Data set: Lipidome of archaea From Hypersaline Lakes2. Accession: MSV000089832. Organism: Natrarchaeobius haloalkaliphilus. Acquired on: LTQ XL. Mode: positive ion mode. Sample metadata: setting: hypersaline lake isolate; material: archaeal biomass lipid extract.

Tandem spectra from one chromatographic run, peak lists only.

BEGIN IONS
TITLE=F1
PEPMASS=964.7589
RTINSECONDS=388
233.259 20
291.211 18
349.239 17
407.238 15
465.214 15
523.225 12
581.270 11
599.350 4
639.309 8
657.471 5
697.270 5
889.525 4
947.595 100
948.685 37
END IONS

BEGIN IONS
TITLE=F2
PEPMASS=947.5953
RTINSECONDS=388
231.206 10
233.185 59
291.257 89
292.300 3
347.030 4
349.196 69
351.324 5
367.317 5
407.292 100
408.375 13
425.235 9
465.101 83
466.172 9
483.269 7
523.079 40
541.508 6
581.359 37
599.539 23
600.855 5
639.300 22
657.560 20
697.112 35
714.940 11
715.589 12
716.646 4
754.927 10
755.672 6
773.556 13
774.781 5
793.693 4
813.817 3
831.609 6
889.641 28
928.974 4
944.674 5
END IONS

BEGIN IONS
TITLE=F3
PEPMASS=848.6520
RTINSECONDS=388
175.094 7
233.166 17
291.151 16
349.178 14
407.125 14
425.484 4
465.286 13
483.527 4
523.265 9
581.208 6
639.308 4
831.467 100
832.542 39
END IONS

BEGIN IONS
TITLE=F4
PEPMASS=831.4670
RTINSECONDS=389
173.181 5
175.167 51
177.201 3
217.008 5
231.261 21
233.265 88
234.219 6
289.179 10
291.243 65
309.248 4
332.832 4
347.204 4
349.249 82
350.278 10
367.405 12
407.268 100
408.283 9
425.476 20
465.277 75
466.002 7
483.390 29
523.269 53
524.390 6
541.419 33
542.439 7
581.409 31
582.318 6
599.554 23
639.270 27
657.711 8
696.492 3
697.305 11
755.312 9
773.627 23
774.333 7
813.489 8
END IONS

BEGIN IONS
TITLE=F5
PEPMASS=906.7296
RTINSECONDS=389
233.101 18
291.115 16
349.144 17
407.191 16
465.171 14
483.569 5
523.150 11
541.404 4
581.229 9
599.401 3
639.278 7
697.375 4
831.457 3
888.926 8
889.536 100
890.600 40
END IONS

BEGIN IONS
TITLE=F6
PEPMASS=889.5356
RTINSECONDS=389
175.010 4
216.975 4
231.052 9
233.190 100
234.212 4
291.135 54
349.298 54
367.383 12
407.288 87
408.363 9
465.281 58
466.410 6
483.437 5
521.598 5
523.151 48
524.504 5
541.514 17
580.629 10
581.395 28
599.490 21
600.805 5
638.727 16
639.365 15
640.526 8
657.314 12
697.374 25
698.446 7
715.760 5
716.671 6
755.357 11
773.650 9
813.277 6
831.641 29
832.252 5
871.981 7
872.706 6
END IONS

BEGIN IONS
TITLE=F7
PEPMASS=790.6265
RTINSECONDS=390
175.071 8
233.186 14
291.221 11
349.260 10
367.306 3
407.210 11
425.450 3
465.279 10
483.418 4
523.216 6
581.386 4
773.524 100
774.587 32
END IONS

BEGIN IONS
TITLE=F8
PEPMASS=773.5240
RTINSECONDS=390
231.202 14
233.179 100
234.189 9
289.220 5
291.241 94
292.328 8
309.380 9
347.298 3
349.271 73
350.349 9
367.368 18
368.330 4
407.174 73
408.188 10
425.401 25
426.381 3
465.212 60
466.468 5
483.435 40
484.416 6
523.290 43
524.494 5
541.455 18
581.342 24
582.399 11
599.440 17
639.329 23
640.720 4
657.523 9
697.402 7
698.536 3
715.451 13
716.567 9
755.587 8
END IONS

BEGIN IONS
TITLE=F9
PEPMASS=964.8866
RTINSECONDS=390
233.204 19
291.155 18
349.174 19
350.233 4
407.188 18
465.154 19
483.432 3
523.251 18
541.384 5
581.295 11
599.507 4
639.342 7
697.498 5
755.360 3
947.555 100
948.621 36
END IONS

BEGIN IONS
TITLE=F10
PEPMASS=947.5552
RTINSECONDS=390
233.268 82
251.111 11
290.713 13
291.324 82
349.280 85
350.266 13
367.203 12
407.265 100
408.320 20
425.330 11
465.237 62
466.364 14
482.586 11
484.533 10
505.181 7
507.601 8
522.187 12
523.171 54
523.787 32
524.458 8
541.383 36
581.454 66
582.460 10
599.342 16
639.299 22
657.477 9
697.492 45
715.447 13
743.529 10
755.559 24
773.730 17
871.247 6
872.326 5
889.553 33
890.540 10
929.649 13
END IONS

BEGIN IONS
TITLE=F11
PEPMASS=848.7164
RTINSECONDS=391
175.034 6
233.053 16
291.168 15
349.194 16
407.164 13
465.169 12
483.443 4
523.190 9
541.400 4
581.201 5
639.318 5
831.545 100
832.618 37
END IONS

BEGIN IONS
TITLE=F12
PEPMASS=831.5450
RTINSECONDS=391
173.213 7
175.112 55
191.234 3
216.943 5
231.137 12
233.243 100
288.938 7
291.281 92
309.323 5
333.370 5
349.258 82
367.365 20
407.268 95
426.485 5
465.258 74
466.179 6
483.424 24
523.344 52
524.384 12
541.373 35
542.379 4
580.786 17
581.431 31
582.285 9
599.599 30
600.391 5
639.361 28
657.368 13
697.307 6
698.337 4
715.549 20
772.982 8
773.612 25
774.594 15
812.762 9
END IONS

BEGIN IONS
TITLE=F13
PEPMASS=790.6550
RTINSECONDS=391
175.092 8
233.129 17
291.216 11
349.178 11
407.279 11
425.447 4
465.236 9
483.321 4
523.198 7
581.324 3
773.416 100
774.468 38
END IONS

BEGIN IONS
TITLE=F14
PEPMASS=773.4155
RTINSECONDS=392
159.053 7
173.165 13
175.206 65
231.273 11
233.213 100
234.220 7
251.261 4
289.095 9
291.196 97
292.289 14
293.331 4
309.204 4
349.191 72
350.236 9
367.289 23
407.254 82
408.417 8
425.352 38
426.344 4
465.203 59
466.277 11
483.366 33
484.453 6
523.275 41
524.132 7
541.424 26
542.468 5
581.184 25
599.405 10
639.368 13
657.591 7
697.363 6
715.136 14
715.913 16
755.224 10
756.485 4
END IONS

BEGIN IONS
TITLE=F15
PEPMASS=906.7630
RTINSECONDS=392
233.105 20
291.169 20
349.165 14
407.205 15
425.473 4
465.316 12
483.317 4
523.237 11
524.300 3
541.537 3
581.273 8
599.435 4
639.449 8
697.378 4
831.535 3
889.457 100
890.482 43
END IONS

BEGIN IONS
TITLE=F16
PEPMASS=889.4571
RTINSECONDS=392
217.241 5
231.192 14
233.194 90
289.241 14
291.205 80
292.367 12
309.336 8
347.341 6
349.255 97
350.383 11
367.288 16
407.251 100
408.122 14
425.226 8
465.244 88
483.380 16
484.558 7
523.274 72
524.325 6
541.404 20
581.293 25
582.439 12
599.528 30
600.400 11
639.325 23
657.165 6
657.778 9
696.941 6
697.652 21
715.399 14
731.248 5
755.277 6
756.199 6
773.357 10
831.520 38
871.522 12
END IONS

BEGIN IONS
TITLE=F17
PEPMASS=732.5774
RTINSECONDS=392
175.187 7
233.150 12
291.208 9
349.147 10
407.200 9
425.290 4
465.205 7
483.470 3
523.320 5
715.430 100
716.441 36
END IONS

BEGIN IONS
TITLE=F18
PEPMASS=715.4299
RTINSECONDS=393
159.149 13
173.171 9
175.218 49
176.160 3
217.238 4
231.267 14
233.249 100
234.169 8
235.267 5
271.309 6
289.240 6
291.159 80
292.058 4
293.273 8
309.383 15
347.338 3
349.129 70
350.172 9
367.330 16
407.211 63
408.248 8
425.299 29
426.338 6
465.215 45
466.216 8
483.383 25
523.192 21
541.514 16
581.247 13
599.506 11
639.357 8
657.391 27
658.508 8
695.549 4
END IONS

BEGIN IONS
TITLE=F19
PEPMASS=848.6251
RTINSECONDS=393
175.045 7
233.196 21
291.197 16
292.173 3
349.239 15
407.150 14
465.207 12
483.509 4
523.303 10
541.576 4
581.243 6
639.266 4
773.449 3
831.478 100
832.558 41
END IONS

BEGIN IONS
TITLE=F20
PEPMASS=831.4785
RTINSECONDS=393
173.023 9
175.154 40
217.248 4
231.180 5
233.165 100
234.108 7
271.316 5
289.259 12
291.179 85
349.138 88
350.229 10
367.446 15
405.418 7
406.811 29
407.417 73
408.277 12
425.425 30
465.320 75
466.261 7
483.334 41
523.256 47
524.284 11
541.362 34
542.358 9
581.265 38
582.290 10
599.400 24
600.525 10
639.463 13
657.534 20
658.394 6
697.251 17
716.539 14
755.406 9
773.556 27
813.384 9
END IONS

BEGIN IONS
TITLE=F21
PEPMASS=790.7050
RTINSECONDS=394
175.213 9
233.186 15
291.180 14
349.130 13
367.276 3
407.233 13
425.348 4
465.215 10
483.381 4
523.275 8
541.278 3
581.334 4
773.509 100
774.528 33
END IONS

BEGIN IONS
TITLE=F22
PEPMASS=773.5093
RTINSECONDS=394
175.214 59
217.194 6
233.258 100
275.049 4
288.917 3
291.245 81
292.303 9
293.367 4
309.227 11
349.242 84
350.367 12
367.345 16
368.421 5
407.286 69
408.298 8
425.380 27
426.376 4
465.316 78
466.394 5
483.429 44
523.310 37
524.260 6
541.417 21
581.288 21
582.327 6
599.465 8
600.498 4
639.392 16
640.403 6
657.513 13
697.039 6
697.752 4
715.556 25
716.630 9
754.676 3
755.548 9
END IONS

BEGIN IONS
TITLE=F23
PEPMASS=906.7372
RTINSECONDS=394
233.164 20
291.155 15
349.152 16
407.137 15
425.380 4
465.170 13
466.166 3
483.551 3
523.212 9
541.518 4
581.253 7
582.283 4
599.515 4
639.272 6
697.337 3
831.566 3
889.501 100
890.566 38
END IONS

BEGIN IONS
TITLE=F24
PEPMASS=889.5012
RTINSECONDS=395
215.997 4
233.166 88
289.195 5
291.121 97
292.165 12
293.347 6
349.116 100
350.130 7
367.394 11
405.236 11
407.204 66
408.299 8
425.485 38
465.258 52
466.185 3
483.547 18
484.710 5
522.568 16
523.319 37
524.342 6
541.499 19
581.246 30
582.374 10
599.593 20
639.215 33
640.363 11
657.651 17
658.774 5
696.920 7
697.702 14
715.453 31
755.162 4
773.709 5
831.579 28
832.873 8
871.460 5
END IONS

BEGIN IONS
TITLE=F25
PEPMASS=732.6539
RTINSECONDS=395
175.108 7
233.159 13
291.200 9
349.186 9
407.209 11
425.474 4
465.238 8
523.215 4
715.482 100
716.488 36
END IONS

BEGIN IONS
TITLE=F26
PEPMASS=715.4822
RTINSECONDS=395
173.062 9
175.076 69
176.217 7
217.156 7
231.135 15
233.205 100
234.247 6
251.233 3
271.017 4
289.211 4
291.283 72
309.302 11
347.302 4
349.247 72
350.231 9
367.359 25
407.274 76
408.382 10
425.350 31
426.455 6
465.211 49
465.852 4
466.508 3
483.474 19
523.190 20
524.273 4
541.452 16
542.500 5
581.284 16
582.265 4
599.476 9
639.080 3
657.422 19
658.426 7
END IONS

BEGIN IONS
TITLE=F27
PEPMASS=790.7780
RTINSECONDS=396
175.146 9
233.103 14
291.158 14
349.222 11
407.133 12
425.332 4
465.241 9
483.364 4
523.183 7
581.386 3
773.537 100
774.518 33
END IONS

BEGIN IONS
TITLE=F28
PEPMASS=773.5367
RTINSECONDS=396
173.206 11
175.104 71
176.215 6
217.128 6
231.265 8
233.171 100
234.222 4
235.186 3
251.223 5
289.260 7
291.052 76
292.189 9
347.181 4
349.170 92
350.218 9
367.388 15
407.154 73
408.117 9
425.384 33
426.307 7
465.189 67
466.299 9
483.335 42
484.669 6
523.231 44
524.414 10
541.483 29
581.374 30
599.451 19
600.477 6
639.438 16
657.553 14
697.326 5
715.487 35
716.508 4
755.501 9
END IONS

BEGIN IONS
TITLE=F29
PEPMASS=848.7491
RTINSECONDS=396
175.170 7
233.200 18
291.229 15
349.173 16
407.293 16
408.374 3
425.355 3
465.305 12
466.346 3
483.399 4
523.365 10
541.386 5
581.312 8
639.337 5
773.405 3
831.427 100
832.487 40
END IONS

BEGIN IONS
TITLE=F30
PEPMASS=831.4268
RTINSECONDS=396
175.197 59
217.230 4
231.155 27
233.189 100
234.104 7
271.304 3
289.093 4
291.239 97
309.068 4
347.167 3
349.220 70
350.410 10
406.358 7
407.338 97
408.364 14
425.437 25
465.346 69
466.477 13
483.359 34
484.102 6
523.241 72
524.301 7
540.537 4
541.514 34
542.480 6
581.415 41
582.398 8
599.584 27
639.225 8
657.550 14
658.609 3
697.487 21
773.600 54
775.061 7
813.326 7
END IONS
